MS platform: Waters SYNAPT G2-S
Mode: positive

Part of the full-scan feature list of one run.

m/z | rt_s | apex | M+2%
611.1854 | 417 | 1.1e3 | -
279.1339 | 417 | 1.1e3 | -
664.4554 | 417 | 1.0e3 | -
585.2862 | 417 | 9.3e2 | -
503.1047 | 417 | 8.1e2 | -
415.0341 | 417 | 7.3e2 | -
487.5050 | 417 | 6.4e2 | -
534.2941 | 421 | 8.6e3 | -
593.3307 | 421 | 7.9e3 | -
308.2175 | 421 | 4.3e3 | -
381.2508 | 421 | 3.9e3 | -
520.3369 | 421 | 3.4e3 | -
186.0757 | 421 | 3.3e3 | -
558.2937 | 421 | 3.3e3 | -
126.0552 | 421 | 3.3e3 | -
162.1125 | 421 | 2.7e3 | -
760.2916 | 421 | 2.6e3 | -
178.1437 | 421 | 2.5e3 | -
524.3694 | 421 | 2.5e3 | -
544.3379 | 421 | 2.4e3 | -
252.1706 | 421 | 2.1e3 | -
190.1436 | 421 | 2.1e3 | -
168.0658 | 421 | 2.1e3 | -
568.3380 | 421 | 2.0e3 | -
796.5217 | 421 | 1.9e3 | -
497.2338 | 421 | 1.8e3 | -
122.0712 | 421 | 1.7e3 | -
562.3320 | 421 | 1.6e3 | -
606.2919 | 421 | 1.6e3 | -
310.2001 | 421 | 1.5e3 | -
189.1344 | 421 | 1.5e3 | -
290.2071 | 421 | 1.4e3 | -
102.0915 | 421 | 1.4e3 | -
453.2090 | 421 | 1.3e3 | -
204.1127 | 421 | 1.3e3 | -
171.1490 | 421 | 1.2e3 | -
346.3100 | 421 | 1.1e3 | -
541.2581 | 421 | 1.1e3 | -
194.1176 | 421 | 1.1e3 | -
786.5991 | 421 | 1.1e3 | -
806.5588 | 421 | 9.9e2 | -
224.1282 | 421 | 9.4e2 | -
155.0822 | 421 | 9.3e2 | -
483.2179 | 421 | 8.8e2 | -
583.2962 | 421 | 8.7e2 | -
149.0240 | 421 | 8.6e2 | -
430.3151 | 426 | 9.0e3 | -
200.1279 | 426 | 8.6e3 | -
318.0690 | 426 | 6.3e3 | -
514.3330 | 426 | 6.3e3 | -
303.0582 | 426 | 4.8e3 | -
144.0656 | 426 | 4.0e3 | -
468.2787 | 426 | 3.9e3 | -
375.2215 | 426 | 3.7e3 | -
591.3159 | 426 | 3.1e3 | -
701.4042 | 426 | 3.0e3 | -
522.3521 | 426 | 2.7e3 | -
183.0785 | 426 | 2.6e3 | -
562.3215 | 426 | 2.4e3 | -
560.3065 | 426 | 2.2e3 | -
213.1227 | 426 | 1.9e3 | -
203.1031 | 426 | 1.8e3 | -
154.0839 | 426 | 1.6e3 | -
836.2369 | 426 | 1.5e3 | -
439.1929 | 426 | 1.0e3 | -
395.1664 | 426 | 9.1e2 | -
141.0412 | 426 | 8.7e2 | -
355.2626 | 430 | 7.3e3 | -
176.1281 | 430 | 5.9e3 | -
297.1778 | 430 | 4.9e3 | -
299.1365 | 434 | 6.5e3 | -
142.0865 | 434 | 1.2e3 | -
235.1652 | 438 | 8.4e3 | -
176.0921 | 438 | 2.9e3 | -
223.1075 | 438 | 2.6e3 | -
159.0655 | 438 | 2.5e3 | -
174.0390 | 438 | 2.5e3 | -
241.1730 | 438 | 2.4e3 | -
118.3289 | 438 | 9.4e2 | -
118.3371 | 438 | 6.4e2 | -
213.1573 | 443 | 2.3e3 | -
271.0740 | 443 | 1.9e3 | -
208.0426 | 443 | 1.8e3 | -
118.3203 | 443 | 1.2e3 | -
118.2869 | 443 | 6.2e2 | -
194.0223 | 446 | 1.4e3 | -
182.0273 | 446 | 1.2e3 | -
140.0167 | 446 | 1.2e3 | -
176.8758 | 446 | 1.1e3 | -
150.0582 | 446 | 9.8e2 | -
198.1602 | 446 | 9.0e2 | -
160.9009 | 446 | 6.8e2 | -
266.1964 | 446 | 6.5e2 | -
196.0829 | 450 | 5.2e3 | -
238.0932 | 450 | 4.1e3 | -
222.0983 | 450 | 2.3e3 | -
685.1930 | 450 | 1.5e3 | -
126.0913 | 450 | 1.1e3 | -
357.2773 | 450 | 1.0e3 | -
260.0741 | 450 | 9.5e2 | -
635.1567 | 450 | 7.2e2 | -
282.0668 | 463 | 7.7e3 | -
222.1683 | 463 | 9.2e2 | -
687.2063 | 463 | 5.0e2 | -
433.2467 | 466 | 6.5e3 | -
208.1695 | 466 | 3.8e3 | -
479.2615 | 466 | 2.9e3 | -
303.2313 | 466 | 1.4e3 | -
244.1117 | 471 | 6.0e3 | -
541.0153 | 471 | 4.3e3 | -
318.1907 | 471 | 3.6e3 | -
718.5534 | 471 | 2.1e3 | -
601.5262 | 471 | 1.9e3 | -
793.0427 | 471 | 1.6e3 | -
590.3202 | 471 | 1.4e3 | -
524.0470 | 471 | 1.1e3 | -
108.9958 | 471 | 9.2e2 | -
417.9964 | 471 | 5.7e2 | -
276.1806 | 475 | 9.0e3 | -
790.0478 | 475 | 6.5e3 | -
270.0093 | 475 | 4.9e3 | -
540.0203 | 475 | 3.3e3 | -
400.0230 | 475 | 2.4e3 | -
165.9747 | 475 | 2.0e3 | -
272.1971 | 475 | 1.8e3 | -
636.3183 | 475 | 1.7e3 | -
342.2381 | 475 | 1.3e3 | -
110.0070 | 475 | 1.3e3 | -
289.9857 | 475 | 1.2e3 | -
180.1026 | 475 | 1.1e3 | -
399.0192 | 475 | 1.0e3 | -
588.3291 | 475 | 7.9e2 | -
157.0974 | 478 | 4.0e3 | -
444.1622 | 478 | 3.8e3 | -
168.1497 | 478 | 2.5e3 | -
439.1004 | 478 | 1.3e3 | -
290.2072 | 478 | 1.2e3 | -
385.2791 | 478 | 1.1e3 | -
428.1869 | 478 | 1.1e3 | -
321.1303 | 478 | 7.7e2 | -
341.0174 | 478 | 6.9e2 | -
527.2441 | 478 | 5.4e2 | -
181.1704 | 478 | 4.7e2 | -
163.9687 | 483 | 7.9e3 | -
233.0628 | 483 | 4.9e3 | -
145.1337 | 483 | 3.6e3 | -
469.0452 | 483 | 3.1e3 | -
212.1030 | 483 | 2.2e3 | -
285.3333 | 483 | 6.2e2 | -
265.1116 | 487 | 8.3e3 | -
185.9598 | 487 | 7.1e3 | -
348.9295 | 487 | 5.5e3 | -
344.0315 | 487 | 4.8e3 | -
364.9033 | 487 | 4.7e3 | -
833.0112 | 487 | 4.0e3 | 40
332.9554 | 487 | 3.9e3 | -
473.9349 | 487 | 3.2e3 | -
169.9860 | 487 | 3.0e3 | -
174.1129 | 487 | 2.7e3 | -
310.9651 | 487 | 2.5e3 | -
489.9090 | 487 | 2.2e3 | -
203.9314 | 487 | 2.1e3 | -
326.9408 | 487 | 2.0e3 | -
723.9657 | 487 | 1.7e3 | -
294.9993 | 487 | 1.7e3 | -
350.9268 | 487 | 1.2e3 | -
409.1831 | 487 | 1.1e3 | -
688.0088 | 487 | 1.0e3 | -
453.9496 | 487 | 6.5e2 | -
848.9833 | 492 | 4.7e3 | -
201.1597 | 492 | 4.4e3 | -
160.0969 | 492 | 4.3e3 | -
686.0094 | 492 | 3.9e3 | -
451.9541 | 492 | 3.7e3 | -
435.9804 | 492 | 3.7e3 | -
247.0510 | 492 | 3.5e3 | -
310.9688 | 492 | 3.3e3 | -
281.0487 | 492 | 3.0e3 | -
701.9825 | 492 | 2.5e3 | -
797.0531 | 492 | 2.4e3 | -
240.1015 | 492 | 2.3e3 | -
817.0348 | 492 | 1.9e3 | -
796.0590 | 492 | 1.8e3 | -
164.1290 | 492 | 1.4e3 | -
828.9981 | 492 | 1.4e3 | -
420.0124 | 492 | 1.3e3 | -
560.9932 | 492 | 1.2e3 | -
576.9735 | 492 | 1.1e3 | -
670.0388 | 492 | 9.3e2 | -
820.0133 | 492 | 5.9e2 | -
826.9998 | 495 | 3.5e3 | -
265.1542 | 495 | 3.3e3 | -
134.1176 | 495 | 3.0e3 | -
609.3018 | 495 | 1.5e3 | -
255.1435 | 495 | 1.1e3 | -
188.1280 | 500 | 6.2e3 | -
146.0269 | 500 | 6.0e3 | -
290.9775 | 500 | 1.1e3 | -
374.2307 | 500 | 1.0e3 | -
230.2476 | 500 | 1.0e3 | -
